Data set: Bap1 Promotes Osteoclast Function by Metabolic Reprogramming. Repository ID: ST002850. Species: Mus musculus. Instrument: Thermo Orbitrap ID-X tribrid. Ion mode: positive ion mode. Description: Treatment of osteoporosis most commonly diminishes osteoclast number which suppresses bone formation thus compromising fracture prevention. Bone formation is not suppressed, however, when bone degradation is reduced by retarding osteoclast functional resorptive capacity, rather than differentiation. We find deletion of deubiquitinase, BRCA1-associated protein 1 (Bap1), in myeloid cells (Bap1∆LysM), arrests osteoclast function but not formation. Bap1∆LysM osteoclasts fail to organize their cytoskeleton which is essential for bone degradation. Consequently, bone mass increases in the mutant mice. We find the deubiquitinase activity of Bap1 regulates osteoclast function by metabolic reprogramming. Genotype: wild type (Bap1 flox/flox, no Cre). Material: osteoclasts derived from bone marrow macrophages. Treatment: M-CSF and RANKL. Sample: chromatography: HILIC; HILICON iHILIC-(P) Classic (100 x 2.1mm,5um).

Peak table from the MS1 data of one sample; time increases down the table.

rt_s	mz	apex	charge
480	445.912	2.7e4	-
480	259.092	2.4e4	-
480	360.729	1.7e4	-
480	202.109	1.4e4	-
480	129.077	1.2e4	-
482	426.264	1.1e5	2
482	284.122	9.2e4	-
482	534.893	6.9e4	-
482	479.290	5.8e4	2
482	517.602	4.6e4	3
482	324.701	4.0e4	2
482	777.883	2.8e4	-
482	747.389	2.5e4	-
482	408.271	2.4e4	2
482	364.245	2.3e4	-
482	443.207	2.2e4	-
482	535.294	2.2e4	-
482	446.079	2.1e4	-
482	151.087	1.7e4	-
482	448.782	1.6e4	-
482	775.900	1.4e4	-
482	393.724	1.3e4	-
482	668.365	1.2e4	-
482	146.081	9.9e3	-
482	194.118	8.4e3	-
484	621.310	8.1e4	2
484	263.087	5.0e4	-
484	605.310	1.9e4	-
484	841.427	1.7e4	-
484	778.134	1.7e4	-
484	396.204	1.6e4	-
484	149.082	1.3e4	-
486	249.072	1.0e5	-
486	300.677	5.7e4	2
486	357.209	3.6e4	3
486	469.246	2.6e4	-
486	245.077	2.5e4	-
486	711.127	1.9e4	-
486	613.385	1.8e4	2
486	259.146	1.5e4	-
486	446.246	1.3e4	-
486	360.185	1.3e4	-
486	302.177	1.2e4	-
486	250.687	1.1e4	-
486	314.729	1.1e4	-
487	88.112	2.0e5	1
487	635.141	1.5e5	1
487	307.083	1.1e5	-
487	68.128	9.2e4	-
487	68.129	8.3e4	-
487	398.873	7.2e4	3
487	367.209	6.0e4	2
487	478.773	5.8e4	2
487	381.722	5.1e4	-
487	850.878	3.8e4	2
487	750.908	3.1e4	-
487	484.117	2.5e4	-
487	750.406	2.0e4	-
487	329.218	1.4e4	-
487	310.694	1.4e4	-
487	493.923	1.2e4	-
487	146.165	1.2e4	-
487	136.087	1.1e4	-
487	501.303	1.0e4	-
489	410.233	1.6e5	2
489	472.282	1.3e5	2
489	351.225	7.9e4	2
489	186.160	6.5e4	-
489	413.534	6.5e4	-
489	343.191	5.8e4	2
489	789.123	5.6e4	-
489	500.607	5.4e4	3
489	497.812	4.0e4	2
489	486.285	4.0e4	2
489	258.150	3.4e4	-
489	307.708	3.3e4	-
489	336.219	2.6e4	-
489	232.166	2.5e4	-
489	583.848	2.3e4	2
489	333.688	1.6e4	-
489	230.140	1.6e4	-
489	137.096	1.1e4	-
491	322.192	9.5e4	2
491	447.251	3.3e4	-
491	419.214	2.2e4	-
491	387.745	1.7e4	-
491	811.104	1.3e4	-
491	342.232	1.1e4	-
491	126.103	8.5e3	-
493	356.076	6.5e4	-
493	279.686	2.4e4	-
493	345.197	1.8e4	-
493	266.154	1.3e4	-
495	709.935	2.1e5	-
495	419.256	2.8e4	-
495	993.704	2.4e4	-
495	993.505	2.3e4	-
495	272.190	2.3e4	-
495	279.161	1.8e4	-
495	120.056	1.5e4	-
